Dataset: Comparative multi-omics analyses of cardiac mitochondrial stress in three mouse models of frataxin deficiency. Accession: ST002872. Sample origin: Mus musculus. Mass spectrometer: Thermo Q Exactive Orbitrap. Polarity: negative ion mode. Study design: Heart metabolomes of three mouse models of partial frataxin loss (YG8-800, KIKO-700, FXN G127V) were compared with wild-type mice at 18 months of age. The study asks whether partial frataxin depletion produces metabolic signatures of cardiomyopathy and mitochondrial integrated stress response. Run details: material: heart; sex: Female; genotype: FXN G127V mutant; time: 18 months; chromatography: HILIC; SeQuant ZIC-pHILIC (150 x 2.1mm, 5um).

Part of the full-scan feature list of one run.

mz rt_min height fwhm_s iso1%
154.025 13.24 4.4e4 32 -
138.056 13.24 3.9e4 291 -
133.225 13.24 3.2e4 5 -
232.939 13.24 3.1e4 10 -
173.045 13.24 2.9e4 263 -
125.900 13.24 2.8e4 28 -
128.030 13.24 2.7e4 26 -
112.987 13.24 2.4e4 26 -
183.066 13.24 2.1e4 26 -
181.051 13.24 1.8e4 14 -
180.030 13.26 3.9e4 44 -
267.036 13.26 2.3e4 6 -
401.029 13.26 2.2e4 19 -
303.012 13.26 2.2e4 9 -
307.039 13.26 2.2e4 11 -
114.002 13.26 2.2e4 27 -
202.987 13.26 1.7e4 11 -
454.976 13.29 9.6e4 26 -
415.026 13.29 4.5e4 9 -
736.986 13.29 3.1e4 8 -
114.030 13.29 2.2e4 23 -
72.009 13.29 2.2e4 259 -
132.982 13.29 2.1e4 8 -
128.018 13.29 2.0e4 266 -
118.005 13.29 2.0e4 24 -
899.039 13.31 4.6e4 16 -
154.993 13.31 2.4e4 34 -
686.050 13.31 1.9e4 16 -
123.009 13.33 7.9e4 418 -
882.109 13.33 5.6e4 11 -
262.029 13.33 4.4e4 14 -
241.217 13.33 2.6e4 25 -
904.090 13.33 2.2e4 12 -
148.023 13.33 2.2e4 42 -
142.025 13.33 1.4e4 11 -
566.050 13.35 1.1e5 16 -
429.020 13.35 5.0e4 16 -
877.057 13.35 3.9e4 14 -
133.041 13.35 3.2e4 256 -
127.034 13.35 2.2e4 10 -
117.056 13.37 8.9e4 301 -
259.041 13.37 7.3e4 15 -
185.057 13.37 1.7e4 6 -
168.991 13.39 1.1e5 23 -
472.062 13.39 4.9e4 10 -
241.012 13.39 3.0e4 12 -
97.029 13.39 2.5e4 300 -
163.061 13.39 2.4e4 151 -
220.983 13.39 2.3e4 15 -
78.959 13.41 1.7e5 50 -
617.028 13.41 1.4e5 17 20
182.997 13.41 9.9e4 15 -
567.052 13.41 3.9e4 14 -
157.014 13.41 2.4e4 27 -
139.999 13.41 2.4e4 219 -
139.023 13.41 2.3e4 265 -
171.030 13.41 2.2e4 139 -
361.012 13.41 2.0e4 10 -
235.046 13.41 2.0e4 18 -
210.008 13.41 1.9e4 9 -
108.996 13.41 1.7e4 44 -
113.026 13.41 1.6e4 18 -
541.034 13.43 1.7e5 20 15
801.063 13.43 1.6e5 16 22
536.068 13.43 5.2e4 12 -
393.490 13.43 3.4e4 7 -
825.076 13.43 2.9e4 12 -
216.087 13.43 2.6e4 220 -
144.038 13.43 2.4e4 272 -
205.035 13.43 2.0e4 14 -
212.980 13.43 1.9e4 9 -
106.041 13.43 1.7e4 9 -
86.568 13.43 1.7e4 7 -
281.004 13.45 6.3e4 20 -
387.081 13.45 5.4e4 15 -
138.980 13.45 3.5e4 15 -
189.004 13.45 2.4e4 13 -
177.047 13.45 2.3e4 220 -
153.067 13.45 2.0e4 11 -
527.037 13.45 1.9e4 9 -
140.072 13.45 1.7e4 77 -
256.236 13.45 1.7e4 215 -
606.085 13.45 1.7e4 11 -
191.046 13.45 1.5e4 26 -
663.024 13.47 4.1e4 9 -
163.018 13.47 2.9e4 11 -
164.994 13.47 2.3e4 18 -
257.007 13.47 2.0e4 16 -
80.975 13.47 2.0e4 47 -
639.011 13.49 8.5e4 24 -
296.008 13.49 5.2e4 19 -
314.019 13.49 4.6e4 24 -
451.049 13.49 3.0e4 10 -
431.036 13.49 2.1e4 9 -
197.895 13.49 1.9e4 15 -
173.118 13.49 1.7e4 41 -
96.960 13.49 1.5e4 14 -
263.475 13.51 1.6e5 27 25
167.046 13.51 4.9e4 391 -
293.987 13.51 3.0e4 15 -
